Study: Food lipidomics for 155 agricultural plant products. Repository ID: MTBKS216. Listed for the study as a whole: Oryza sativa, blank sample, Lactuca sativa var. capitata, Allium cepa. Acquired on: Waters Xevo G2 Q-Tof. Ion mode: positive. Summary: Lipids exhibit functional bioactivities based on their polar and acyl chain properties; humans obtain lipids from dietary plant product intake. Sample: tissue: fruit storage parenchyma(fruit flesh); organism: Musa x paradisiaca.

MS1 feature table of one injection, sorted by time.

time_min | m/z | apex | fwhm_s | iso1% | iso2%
12.81 | 716.5153 | 2.9e2 | 2 | - | -
12.82 | 111.0872 | 6.7e2 | 2 | - | -
12.82 | 171.1322 | 3.7e2 | 2 | - | -
12.83 | 171.1467 | 6.6e2 | 3 | - | -
12.83 | 149.9329 | 1.0e3 | 2 | - | -
12.84 | 188.9554 | 1.1e3 | 3 | - | -
12.84 | 690.4893 | 5.7e2 | 1 | - | -
12.84 | 716.5292 | 3.3e2 | 7 | - | -
12.85 | 139.1212 | 6.9e2 | 2 | - | -
12.85 | 183.1484 | 3.6e2 | 2 | - | -
12.85 | 111.0925 | 3.0e2 | 2 | - | -
12.86 | 190.9566 | 1.0e3 | 5 | - | -
12.86 | 716.5178 | 3.0e2 | 2 | - | -
12.87 | 234.0585 | 3.1e2 | 2 | - | -
12.87 | 171.1500 | 8.2e2 | 4 | - | -
12.88 | 207.1561 | 4.2e2 | 1 | - | -
12.88 | 527.8599 | 3.8e2 | 1 | - | -
12.88 | 155.1099 | 4.5e2 | 2 | - | -
12.90 | 692.5250 | 4.3e2 | 1 | - | -
12.90 | 391.2843 | 3.0e2 | 3 | - | -
12.92 | 690.5006 | 7.7e2 | 2 | - | -
12.93 | 171.1468 | 6.0e2 | 2 | - | -
12.93 | 200.0582 | 3.0e2 | 3 | - | -
12.95 | 391.2893 | 2.8e2 | 1 | - | -
12.95 | 209.1550 | 3.3e2 | 1 | - | -
12.96 | 690.5174 | 3.7e2 | 2 | - | -
12.97 | 207.1501 | 5.9e2 | 1 | - | -
12.97 | 200.0593 | 3.4e2 | 2 | - | -
12.98 | 170.1253 | 4.9e2 | 3 | - | -
12.98 | 186.0454 | 4.1e2 | 5 | - | -
12.99 | 199.0025 | 5.5e2 | 2 | - | -
12.99 | 217.1069 | 3.0e2 | 1 | - | -
12.99 | 691.5105 | 5.0e2 | 1 | - | -
13.01 | 171.1491 | 7.9e2 | 5 | - | -
13.01 | 690.4979 | 4.0e2 | 2 | - | -
13.02 | 200.0555 | 3.1e2 | 5 | - | -
13.03 | 181.0267 | 3.7e2 | 1 | - | -
13.04 | 199.0013 | 3.1e2 | 2 | - | -
13.05 | 217.1019 | 3.2e2 | 1 | - | -
13.06 | 195.1164 | 3.3e2 | 2 | - | -
13.07 | 144.9839 | 3.7e2 | 3 | - | -
13.07 | 169.1330 | 2.8e2 | 5 | - | -
13.09 | 195.1230 | 3.0e2 | 1 | - | -
13.09 | 188.9614 | 6.4e2 | 2 | - | -
13.09 | 171.1485 | 7.5e2 | 3 | - | -
13.09 | 186.0427 | 7.2e2 | 2 | - | -
13.11 | 197.0043 | 3.1e2 | 3 | - | -
13.13 | 391.2861 | 3.0e2 | 1 | - | -
13.14 | 186.0488 | 6.1e2 | 2 | - | -
13.14 | 171.1455 | 6.3e2 | 4 | - | -
13.15 | 200.0596 | 3.9e2 | 3 | - | -
13.15 | 170.1252 | 9.1e2 | 4 | - | -
13.15 | 129.1040 | 3.0e2 | 2 | - | -
13.19 | 197.0006 | 3.2e2 | 7 | - | -
13.21 | 207.1596 | 2.9e2 | 4 | - | -
13.21 | 169.1346 | 2.9e2 | 2 | - | -
13.24 | 182.9869 | 4.0e2 | 8 | - | -
13.25 | 128.1049 | 3.2e2 | 3 | - | -
13.26 | 169.1335 | 4.4e2 | 3 | - | -
13.26 | 103.9557 | 4.3e2 | 2 | - | -
13.26 | 171.1507 | 8.7e2 | 6 | - | -
13.29 | 197.0033 | 4.7e2 | 6 | - | -
13.29 | 207.1605 | 2.8e2 | 2 | - | -
13.30 | 146.9817 | 9.2e2 | 3 | - | -
13.31 | 103.9593 | 4.1e2 | 2 | - | -
13.33 | 171.1473 | 5.4e2 | 2 | - | -
13.34 | 200.0560 | 2.9e2 | 2 | - | -
13.36 | 125.1088 | 2.9e2 | 2 | - | -
13.38 | 188.9602 | 7.4e2 | 4 | - | -
13.40 | 197.0009 | 5.9e2 | 3 | - | -
13.40 | 182.9855 | 6.4e2 | 2 | - | -
13.41 | 149.9349 | 4.4e2 | 3 | - | -
13.42 | 146.9803 | 8.1e2 | 7 | - | -
13.43 | 169.1349 | 3.4e2 | 3 | - | -
13.44 | 188.9585 | 1.1e3 | 5 | - | -
13.44 | 190.9596 | 8.6e2 | 1 | - | -
13.45 | 155.9769 | 3.0e2 | 6 | - | -
13.46 | 207.1594 | 3.2e2 | 1 | - | -
13.47 | 129.1024 | 3.1e2 | 2 | - | -
13.48 | 170.1300 | 8.1e2 | 3 | - | -
13.49 | 149.9327 | 1.1e3 | 7 | - | -
13.49 | 147.9330 | 8.8e2 | 10 | - | -
13.49 | 103.9557 | 3.9e2 | 3 | - | -
13.50 | 190.9578 | 1.0e3 | 14 | - | -
13.50 | 171.1498 | 7.2e2 | 8 | - | -
13.54 | 155.9790 | 3.3e2 | 2 | - | -
13.54 | 155.9707 | 3.1e2 | 2 | - | -
13.57 | 122.0675 | 3.5e2 | 2 | - | -
13.58 | 103.9583 | 4.7e2 | 2 | - | -
13.59 | 146.9851 | 3.4e2 | 1 | - | -
13.60 | 391.2802 | 3.1e2 | 2 | - | -
13.60 | 182.9833 | 4.7e2 | 2 | - | -
13.62 | 103.9544 | 2.9e2 | 1 | - | -
13.65 | 147.9313 | 1.0e3 | 10 | - | -
13.65 | 103.9542 | 4.2e2 | 2 | - | -
13.66 | 169.1272 | 3.2e2 | 2 | - | -
13.68 | 127.0804 | 3.2e2 | 2 | - | -
13.70 | 199.1728 | 3.9e2 | 3 | - | -
13.71 | 190.9588 | 7.4e2 | 5 | - | -
13.71 | 197.0027 | 5.2e2 | 4 | - | -
13.71 | 155.9703 | 3.1e2 | 3 | - | -
13.72 | 169.1291 | 3.6e2 | 2 | - | -
13.73 | 171.1487 | 9.2e2 | 9 | - | -
13.73 | 129.1010 | 3.1e2 | 2 | - | -
13.74 | 196.9954 | 5.8e2 | 1 | - | -
13.74 | 122.0724 | 3.4e2 | 1 | - | -
13.75 | 182.9853 | 3.0e2 | 3 | - | -
13.75 | 146.9806 | 7.3e2 | 8 | - | -
13.77 | 147.9310 | 1.0e3 | 10 | - | -
13.80 | 170.1281 | 7.0e2 | 2 | - | -
13.80 | 142.1220 | 3.9e2 | 2 | - | -
13.81 | 196.9986 | 4.2e2 | 2 | - | -
13.82 | 103.9549 | 3.6e2 | 3 | - | -
13.83 | 146.9783 | 1.1e3 | 1 | - | -
13.86 | 169.1263 | 5.7e2 | 2 | - | -
13.87 | 171.1451 | 4.4e2 | 2 | - | -
13.87 | 171.1483 | 7.9e2 | 3 | - | -
13.87 | 170.1294 | 3.8e2 | 2 | - | -
13.88 | 118.0856 | 2.8e2 | 1 | - | -
13.89 | 155.9706 | 5.8e2 | 3 | - | -
13.91 | 197.0040 | 4.0e2 | 3 | - | -
13.93 | 171.1517 | 8.0e2 | 2 | - | -
13.94 | 198.0915 | 3.4e2 | 2 | - | -
13.94 | 129.1022 | 2.9e2 | 10 | - | -
13.95 | 171.1438 | 3.3e2 | 2 | - | -
13.98 | 169.1350 | 2.8e2 | 2 | - | -
13.98 | 105.9531 | 3.3e2 | 2 | - | -
13.99 | 241.2068 | 4.4e2 | 2 | - | -
14.00 | 188.9607 | 7.4e2 | 3 | - | -
14.00 | 182.9826 | 3.8e2 | 2 | - | -
14.02 | 190.9579 | 9.5e2 | 2 | - | -
14.03 | 149.9310 | 1.1e3 | 4 | - | -
14.03 | 207.1538 | 3.6e2 | 1 | - | -
14.03 | 146.9777 | 7.7e2 | 2 | - | -
14.04 | 190.9609 | 7.6e2 | 4 | - | -
14.05 | 190.9558 | 8.7e2 | 4 | - | -
14.07 | 188.9562 | 7.6e2 | 4 | - | -
14.08 | 170.1273 | 6.8e2 | 3 | - | -
14.08 | 172.1568 | 5.1e2 | 1 | - | -
14.08 | 197.0014 | 5.2e2 | 9 | - | -
14.09 | 251.1896 | 3.0e2 | 2 | - | -
14.09 | 190.9609 | 6.8e2 | 4 | - | -
14.10 | 207.1601 | 2.8e2 | 2 | - | -
14.13 | 170.1313 | 4.8e2 | 3 | - | -
14.13 | 251.1850 | 2.8e2 | 3 | - | -
14.14 | 188.9594 | 9.5e2 | 5 | - | -
14.14 | 144.9783 | 5.0e2 | 2 | - | -
14.14 | 171.1512 | 9.4e2 | 2 | - | -
14.16 | 207.1590 | 4.2e2 | 2 | - | -
14.17 | 188.9580 | 9.1e2 | 7 | - | -
14.17 | 139.0484 | 3.1e2 | 2 | - | -
14.18 | 190.9574 | 1.1e3 | 7 | - | -
14.19 | 198.9981 | 3.1e2 | 2 | - | -
14.19 | 171.1494 | 9.0e2 | 3 | 14 | -
14.20 | 149.9307 | 9.4e2 | 5 | - | -
14.20 | 129.1028 | 3.7e2 | 3 | - | -
14.22 | 170.1275 | 6.2e2 | 7 | - | -
14.25 | 170.1325 | 5.8e2 | 1 | - | -
14.25 | 196.9987 | 5.4e2 | 4 | - | -
14.25 | 190.9537 | 7.8e2 | 2 | - | -
14.28 | 146.9832 | 4.2e2 | 1 | - | -
14.30 | 188.9579 | 1.0e3 | 4 | - | -
14.32 | 129.1001 | 3.1e2 | 1 | - | -
14.32 | 182.9872 | 3.1e2 | 8 | - | -
14.33 | 171.1480 | 8.4e2 | 8 | - | -
14.34 | 197.0017 | 6.5e2 | 4 | - | -
14.35 | 144.9823 | 8.7e2 | 8 | - | -
14.35 | 190.9555 | 1.0e3 | 5 | - | -
14.35 | 146.9795 | 5.4e2 | 6 | - | -
14.35 | 194.1178 | 3.6e2 | 2 | - | -
14.35 | 146.9829 | 2.8e2 | 2 | - | -
14.36 | 118.0845 | 3.4e2 | 2 | - | -
14.36 | 171.1457 | 6.3e2 | 2 | - | -
14.40 | 309.2254 | 3.0e2 | 2 | - | -
14.40 | 215.0281 | 4.7e2 | 2 | - | -
14.43 | 207.1623 | 3.1e2 | 2 | - | -
14.45 | 129.1042 | 4.7e2 | 1 | - | -
14.46 | 146.9792 | 4.1e2 | 1 | - | -
